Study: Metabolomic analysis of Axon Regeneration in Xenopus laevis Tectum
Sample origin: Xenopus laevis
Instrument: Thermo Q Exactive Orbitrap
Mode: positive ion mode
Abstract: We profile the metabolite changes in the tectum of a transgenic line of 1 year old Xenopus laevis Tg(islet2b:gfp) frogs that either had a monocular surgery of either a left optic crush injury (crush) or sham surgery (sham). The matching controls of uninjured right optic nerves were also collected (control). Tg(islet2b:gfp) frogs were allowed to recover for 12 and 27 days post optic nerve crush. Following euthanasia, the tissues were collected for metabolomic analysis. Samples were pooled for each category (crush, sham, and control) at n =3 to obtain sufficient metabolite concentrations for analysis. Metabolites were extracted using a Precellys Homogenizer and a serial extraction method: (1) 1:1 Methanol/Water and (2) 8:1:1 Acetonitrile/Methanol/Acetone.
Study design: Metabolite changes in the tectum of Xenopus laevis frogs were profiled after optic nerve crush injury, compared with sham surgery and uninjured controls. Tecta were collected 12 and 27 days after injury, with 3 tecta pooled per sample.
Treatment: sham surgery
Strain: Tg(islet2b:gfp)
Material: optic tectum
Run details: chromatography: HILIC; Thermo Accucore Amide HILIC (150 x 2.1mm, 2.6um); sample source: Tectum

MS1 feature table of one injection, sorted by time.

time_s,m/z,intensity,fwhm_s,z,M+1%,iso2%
836,102.128,5.9e5,4,1,6,10
836,360.361,5.9e5,4,1,23,-
836,132.102,5.4e5,4,1,6,8
836,263.088,5.2e5,4,1,16,4
836,153.138,4.8e5,4,1,7,-
836,125.107,4.5e5,4,1,6,-
836,342.336,4.4e5,4,1,27,-
836,296.294,4.1e5,4,1,26,-
836,353.144,4.0e5,4,1,27,-
836,95.061,3.9e5,4,-,-,-
836,144.982,3.6e5,4,1,1,42
836,217.104,3.4e5,4,1,7,-
836,116.107,3.4e5,4,1,7,-
836,155.144,3.3e5,4,-,-,-
836,139.123,3.2e5,4,-,-,-
836,130.159,3.1e5,4,1,10,-
836,597.338,2.8e5,4,1,35,-
836,100.112,2.8e5,4,-,-,-
836,312.289,2.8e5,4,1,17,-
836,87.092,2.8e5,5,-,-,-
836,346.309,2.8e5,4,1,26,-
836,277.113,2.7e5,4,1,22,-
836,313.198,2.7e5,4,1,22,-
836,103.095,2.5e5,4,-,-,-
836,261.130,2.4e5,4,1,8,-
836,576.409,2.4e5,4,1,28,-
836,305.156,2.3e5,4,-,-,-
836,119.118,2.2e5,4,-,-,-
836,196.206,2.1e5,4,1,13,-
836,553.312,2.1e5,4,1,33,-
836,641.365,2.1e5,4,1,35,-
836,318.291,2.0e5,4,1,20,48
836,620.435,2.0e5,4,1,55,-
836,270.278,1.9e5,4,1,12,-
836,193.133,1.9e5,4,1,11,-
836,141.138,1.9e5,4,-,-,-
836,493.312,1.8e5,4,1,27,-
836,280.299,1.8e5,4,1,23,-
836,532.383,1.8e5,4,1,42,-
836,664.461,1.8e5,4,1,41,-
836,685.391,1.8e5,4,1,45,-
836,337.145,1.8e5,4,1,23,-
836,226.951,1.8e5,4,-,-,-
836,318.278,1.7e5,4,1,22,24
836,215.125,1.7e5,4,1,3,-
836,81.045,1.7e5,4,-,-,-
836,240.180,1.7e5,4,-,-,-
836,158.154,1.7e5,4,1,13,-
836,123.079,1.6e5,4,-,-,-
836,182.190,1.5e5,4,-,-,-
836,302.283,1.5e5,4,1,28,-
836,114.128,1.5e5,4,-,-,-
836,314.304,1.4e5,4,1,20,-
836,296.242,1.4e5,4,1,16,-
836,331.208,1.4e5,4,-,-,-
836,228.268,1.4e5,4,-,-,-
836,488.357,1.3e5,4,1,40,-
836,121.016,1.3e5,3,-,-,-
836,509.286,1.3e5,4,1,42,-
836,330.315,1.3e5,4,1,25,-
836,118.086,1.3e5,4,-,-,-
836,97.076,1.3e5,4,-,-,-
836,344.227,1.3e5,4,1,18,-
836,537.338,1.3e5,4,1,18,-
836,254.284,1.3e5,4,1,17,-
836,129.138,1.2e5,4,-,-,-
836,336.273,1.2e5,4,1,19,-
836,255.156,1.2e5,4,1,19,-
836,708.487,1.2e5,4,1,50,-
836,349.182,1.2e5,4,-,-,-
836,348.325,1.2e5,4,1,30,-
836,371.091,1.2e5,4,1,30,-
836,409.182,1.2e5,4,-,-,-
836,308.242,1.1e5,4,1,32,-
836,449.286,1.1e5,4,1,23,-
836,108.081,1.1e5,4,-,-,-
836,233.201,1.1e5,4,-,-,-
836,202.180,1.1e5,4,-,-,-
836,581.364,1.1e5,4,1,42,-
836,625.391,1.1e5,4,1,31,-
836,326.377,1.1e5,4,1,31,-
836,388.253,1.1e5,4,1,20,-
836,116.143,1.0e5,4,-,-,-
836,205.191,1.0e5,4,1,18,-
836,122.096,1.0e5,4,-,-,-
836,729.417,1.0e5,4,1,51,-
836,84.064,1.0e5,5,-,-,-
836,150.127,9.9e4,4,-,-,-
836,242.284,9.9e4,4,-,-,-
836,453.208,9.7e4,4,-,-,-
836,160.133,9.7e4,4,-,-,-
836,365.156,9.7e4,4,-,-,-
838,104.107,1.1e6,6,1,8,7
838,86.097,9.8e5,6,-,-,-
849,86.097,4.5e5,10,-,-,-
849,113.107,2.2e5,5,-,-,-
853,83.061,7.7e5,4,-,-,-
853,79.990,5.8e5,4,-,-,-
853,360.361,3.2e5,8,1,27,-
853,342.336,3.1e5,7,1,17,-
853,217.104,2.5e5,5,-,-,-
853,296.294,2.4e5,8,-,-,-
853,305.302,2.2e5,6,-,-,-
853,116.107,2.0e5,7,-,-,-
853,168.157,1.7e5,8,-,-,-
853,597.338,1.5e5,6,-,-,-
853,346.310,1.5e5,6,1,28,-
853,87.092,1.4e5,5,-,-,-
853,141.138,1.3e5,4,-,-,-
853,215.125,1.2e5,8,-,-,-
853,318.291,1.1e5,4,1,18,44
853,493.312,9.9e4,4,1,30,-
853,337.145,9.7e4,5,1,35,-
854,74.097,5.8e5,5,-,-,-
856,304.299,1.1e6,7,-,-,-
856,282.315,1.1e6,4,1,19,7
856,146.117,1.0e6,4,1,7,3
856,111.092,8.1e5,4,1,6,-
856,256.299,7.7e5,7,1,19,-
856,279.093,7.2e5,4,1,17,-
856,352.182,6.5e5,8,1,28,-
856,300.325,6.0e5,4,1,22,-
856,87.100,6.0e5,4,-,-,-
856,118.123,5.8e5,4,-,-,-
856,273.166,4.9e5,8,-,-,-
856,102.128,4.8e5,4,1,7,6
856,203.175,4.8e5,4,1,11,-
856,132.102,4.7e5,4,1,7,-
856,125.107,4.5e5,4,1,6,-
856,324.150,4.2e5,4,1,19,-
856,263.088,3.5e5,4,1,21,-
856,153.138,3.3e5,4,1,6,-
856,353.144,3.0e5,7,-,-,-
856,144.982,2.9e5,8,-,-,-
856,100.112,2.9e5,4,-,-,-
856,95.061,2.7e5,4,-,-,-
856,155.144,2.6e5,4,1,6,-
856,104.109,2.5e5,4,-,-,-
856,130.159,2.3e5,4,-,-,-
856,139.123,2.3e5,4,1,11,-
856,313.198,2.3e5,4,-,-,-
856,97.076,2.1e5,4,-,-,-
856,103.095,2.0e5,4,1,15,-
856,576.409,1.7e5,4,1,27,-
856,123.079,1.6e5,4,-,-,-
856,81.045,1.6e5,4,-,-,-
856,277.113,1.6e5,4,1,26,-
856,261.130,1.6e5,4,-,-,-
856,305.156,1.5e5,4,-,-,-
856,312.289,1.5e5,7,1,21,-
856,196.206,1.5e5,4,1,16,-
856,620.435,1.5e5,7,1,37,-
856,641.365,1.5e5,4,1,46,-
856,532.383,1.4e5,7,-,-,-
856,553.312,1.4e5,7,1,33,-
856,193.133,1.4e5,4,-,-,-
856,146.980,1.3e5,4,-,-,-
856,685.391,1.3e5,4,1,33,-
856,119.118,1.3e5,4,-,-,-
856,240.180,1.2e5,4,-,-,-
856,318.278,1.1e5,4,-,-,-
856,270.278,1.1e5,4,-,-,-
856,664.461,1.1e5,7,1,38,-
856,114.128,1.1e5,4,-,-,-
856,118.086,1.1e5,8,-,-,-
856,104.109,1.1e5,6,-,-,-
856,182.190,1.0e5,4,1,19,-
856,509.286,1.0e5,4,-,-,-
856,101.108,1.0e5,5,-,-,-
856,158.154,9.8e4,4,-,-,-
857,86.097,3.6e5,8,-,-,-
862,74.097,4.4e5,5,-,-,-
867,146.117,1.1e6,4,1,7,3
867,105.111,1.1e6,7,1,4,-
867,279.093,9.5e5,6,1,20,2
867,111.092,9.2e5,6,1,7,-
867,352.182,8.2e5,6,-,-,-
867,256.299,8.2e5,6,1,17,-
867,118.123,6.1e5,6,1,5,-
867,132.102,5.9e5,4,1,8,7
867,300.325,5.8e5,7,1,20,-
867,273.167,5.5e5,4,1,13,-
867,125.107,5.1e5,6,1,9,-
867,203.175,4.9e5,6,1,10,-
867,324.150,4.7e5,6,1,19,-
867,144.982,4.2e5,6,-,-,-
867,217.104,4.0e5,4,1,9,-
867,263.088,3.7e5,7,1,19,-
867,102.128,3.6e5,7,1,6,12
867,155.144,3.3e5,4,-,-,-
867,153.138,3.3e5,6,-,-,-
867,139.123,3.1e5,6,1,6,-
867,75.100,2.9e5,6,-,-,-
867,305.302,2.5e5,7,1,10,-
867,116.107,2.4e5,6,1,6,-
867,215.125,2.3e5,4,1,9,-
867,296.294,2.3e5,7,-,-,-
867,100.112,2.3e5,6,-,-,-
867,313.198,2.3e5,7,1,17,-
867,97.076,2.1e5,6,-,-,-
867,146.980,2.0e5,4,1,3,-
867,118.086,2.0e5,4,-,-,-
867,193.133,1.9e5,4,1,10,-
867,261.130,1.8e5,6,1,11,-
867,286.337,1.7e5,7,-,-,-
867,312.289,1.7e5,7,1,21,-
867,305.156,1.6e5,6,-,-,-
867,196.206,1.6e5,8,1,15,-
867,141.138,1.6e5,7,-,-,-
867,240.180,1.5e5,6,1,9,-
867,119.118,1.5e5,6,-,-,-
867,81.045,1.4e5,4,-,-,-
867,123.079,1.4e5,6,-,-,-
867,337.145,1.3e5,6,1,19,-
867,255.156,1.2e5,6,-,-,-
867,318.278,1.1e5,6,-,-,-
867,270.279,1.1e5,4,1,22,-
867,158.154,1.1e5,7,-,-,-
867,226.951,1.1e5,4,-,-,-
867,389.177,1.1e5,7,1,22,-
867,308.242,1.1e5,7,1,16,-
867,365.156,1.0e5,7,1,17,-
867,331.208,1.0e5,6,1,20,-
867,127.123,1.0e5,4,-,-,-
871,88.112,1.2e6,7,-,-,-
871,83.061,1.2e6,4,1,5,-
871,304.299,1.1e6,7,-,-,-
871,282.315,1.0e6,7,1,18,-
871,79.990,6.4e5,4,-,-,-
871,87.092,3.8e5,4,-,-,-
871,360.361,3.5e5,7,1,24,-
871,342.336,3.2e5,7,-,-,-
871,353.144,2.9e5,7,-,-,-
871,87.100,2.9e5,7,-,-,-
871,130.159,2.5e5,7,-,-,-
871,597.338,2.3e5,4,1,30,-
871,168.157,1.9e5,7,-,-,-
871,95.061,1.9e5,6,-,-,-
871,641.365,1.9e5,7,1,38,-
871,620.435,1.9e5,7,1,28,-
871,353.185,1.8e5,7,1,15,-
871,346.310,1.8e5,7,1,35,-
871,277.113,1.7e5,7,1,18,-
871,553.312,1.7e5,4,1,26,-
871,576.409,1.6e5,7,1,38,-
871,121.016,1.4e5,4,-,-,-
871,532.383,1.4e5,7,1,27,-
871,685.391,1.2e5,4,1,57,-
871,182.190,1.2e5,8,-,-,-
871,664.462,1.2e5,7,1,53,-
871,115.123,1.1e5,4,-,-,-
871,729.417,1.1e5,4,1,35,-
871,330.315,1.1e5,4,1,18,-
871,708.487,1.0e5,7,1,29,-
871,509.286,1.0e5,4,1,29,-
871,493.312,1.0e5,7,1,35,-
876,74.097,5.5e5,5,-,-,-
880,144.982,3.4e5,7,-,-,-
880,130.159,2.4e5,7,1,9,-
880,313.198,2.0e5,7,-,-,-
880,280.096,1.8e5,7,-,-,-
880,215.125,1.5e5,7,1,9,-
880,146.980,1.5e5,7,-,-,-
880,301.329,1.2e5,7,-,-,-
880,240.180,1.0e5,7,-,-,-
882,97.076,3.0e5,6,1,6,-
882,123.079,9.8e4,7,-,-,-
883,282.315,1.1e6,7,1,20,-
883,111.092,1.1e6,7,1,6,-
883,146.117,9.8e5,7,1,8,2
883,256.299,8.9e5,7,1,20,-
883,279.093,8.8e5,7,-,-,-
883,300.325,8.2e5,7,-,-,-
883,352.182,7.7e5,7,1,23,-
883,118.123,5.9e5,7,1,6,-
883,273.167,5.5e5,7,1,15,-
883,87.100,5.3e5,7,-,-,-
883,132.102,5.2e5,7,-,-,-
883,125.107,4.7e5,7,1,7,-
883,324.150,4.6e5,7,1,22,-
883,342.336,4.5e5,7,1,17,-
883,203.175,4.4e5,7,1,11,-
883,360.361,4.2e5,7,1,26,-
883,263.088,3.9e5,7,1,21,6
883,353.144,3.7e5,7,1,27,-
883,153.138,3.6e5,7,1,8,-
883,217.104,3.3e5,7,1,12,-
883,296.294,3.2e5,7,1,17,-
883,116.107,3.1e5,7,1,7,-
883,155.144,2.7e5,7,-,-,-
883,87.092,2.7e5,4,-,-,-
883,139.123,2.6e5,7,-,-,-
883,641.365,2.6e5,7,1,38,-
883,597.338,2.6e5,7,1,35,-
883,100.112,2.4e5,7,-,-,-
883,553.312,2.3e5,7,1,21,-
883,95.061,2.3e5,7,1,7,-
883,346.310,2.2e5,7,1,18,-
883,532.383,2.1e5,7,1,32,-
883,121.016,2.1e5,4,-,-,-
883,305.156,2.1e5,7,-,-,-
883,576.409,2.0e5,7,1,38,12
883,277.113,1.9e5,7,-,-,-
883,261.130,1.8e5,7,-,-,-
883,141.138,1.8e5,7,1,10,-
883,685.391,1.8e5,7,1,41,-
883,312.289,1.8e5,7,-,-,-
883,196.206,1.7e5,7,1,18,-
883,664.461,1.7e5,7,1,40,-
883,620.435,1.7e5,7,1,50,-
883,493.312,1.5e5,6,1,31,-
883,193.133,1.5e5,7,-,-,-
883,318.278,1.4e5,7,1,14,-
883,509.286,1.4e5,6,1,29,-
883,119.118,1.4e5,7,-,-,-
883,337.146,1.4e5,7,-,-,-
883,118.086,1.4e5,7,-,-,-
883,270.278,1.3e5,7,-,-,-
883,729.417,1.3e5,7,1,38,-
883,488.357,1.3e5,6,1,21,-
883,158.154,1.3e5,7,-,-,-
883,114.128,1.2e5,7,-,-,-
883,344.227,1.2e5,7,-,-,-
883,182.190,1.2e5,7,-,-,-
883,318.291,1.2e5,7,-,-,-
883,349.182,1.2e5,7,-,-,-
883,255.156,1.2e5,7,-,-,-
883,314.304,1.2e5,7,-,-,-
883,308.242,1.2e5,7,-,-,-
883,708.488,1.2e5,7,1,45,-
883,81.045,1.2e5,7,-,-,-
883,331.208,1.2e5,7,-,-,-
883,330.315,1.2e5,7,-,-,-
883,365.156,1.1e5,7,1,19,-
883,409.182,1.1e5,7,1,22,-
883,537.339,1.1e5,7,1,33,-
883,321.130,1.1e5,7,-,-,-
883,226.951,1.1e5,7,-,-,-
883,302.284,1.1e5,7,-,-,-
883,280.299,1.0e5,7,1,17,-
883,581.365,1.0e5,7,1,38,-
883,388.253,1.0e5,7,-,-,-
883,389.177,9.9e4,7,1,29,-
883,296.242,9.9e4,7,-,-,-
883,773.443,9.7e4,6,1,23,-
888,102.092,1.2e6,6,-,-,-
888,88.112,6.7e5,8,-,-,-
891,97.076,1.2e5,8,-,-,-
892,279.093,1.3e6,4,1,19,-
892,146.117,1.2e6,4,1,6,1
892,304.299,1.0e6,4,1,21,2
892,352.182,9.5e5,4,1,23,3
892,282.315,9.4e5,4,1,19,8
892,256.299,7.5e5,4,1,19,-
892,132.102,6.5e5,4,1,7,6
892,300.325,6.3e5,4,1,18,-
892,273.167,6.1e5,4,1,12,-
892,125.107,6.0e5,4,1,6,-
892,118.123,5.7e5,4,1,8,-
892,324.150,5.3e5,4,1,20,-
892,203.175,4.0e5,4,1,10,-
892,263.088,3.8e5,4,1,21,4
892,144.982,3.8e5,4,1,4,43
892,360.362,3.7e5,4,1,30,-
892,353.145,3.6e5,4,1,25,-
892,217.104,3.6e5,4,1,7,-
892,153.138,3.3e5,4,1,6,-
892,342.336,3.3e5,4,1,21,-
892,139.123,3.3e5,4,1,8,-
892,130.159,2.9e5,4,1,5,-
892,114.111,2.8e5,4,-,-,-
892,215.125,2.7e5,4,1,7,-
892,116.107,2.6e5,4,1,5,-
892,155.144,2.6e5,4,1,5,-
892,313.198,2.5e5,4,1,16,-
892,296.294,2.4e5,4,1,22,-
892,118.086,2.2e5,4,-,-,-
892,193.133,2.1e5,4,1,11,-
892,620.435,2.0e5,4,1,42,-
892,141.138,1.9e5,4,-,-,-
892,576.409,1.8e5,4,1,41,7
892,196.206,1.8e5,4,1,11,-
892,277.113,1.7e5,4,1,20,-
892,346.310,1.7e5,4,1,25,-
892,240.180,1.7e5,4,-,-,-
892,597.339,1.7e5,4,1,39,-
892,532.383,1.6e5,4,1,37,-
892,305.156,1.6e5,4,1,12,-
892,312.289,1.6e5,4,1,23,-
892,641.365,1.6e5,4,1,38,-
892,261.130,1.6e5,4,-,-,-
892,391.192,1.5e5,4,1,21,-
892,337.146,1.4e5,4,1,25,-
892,553.313,1.4e5,4,1,34,-
892,664.462,1.4e5,4,1,35,-
892,308.242,1.4e5,4,1,15,-
892,119.118,1.4e5,4,-,-,-
892,389.177,1.4e5,4,1,25,-
892,182.190,1.3e5,4,-,-,-
892,296.243,1.3e5,4,-,-,-
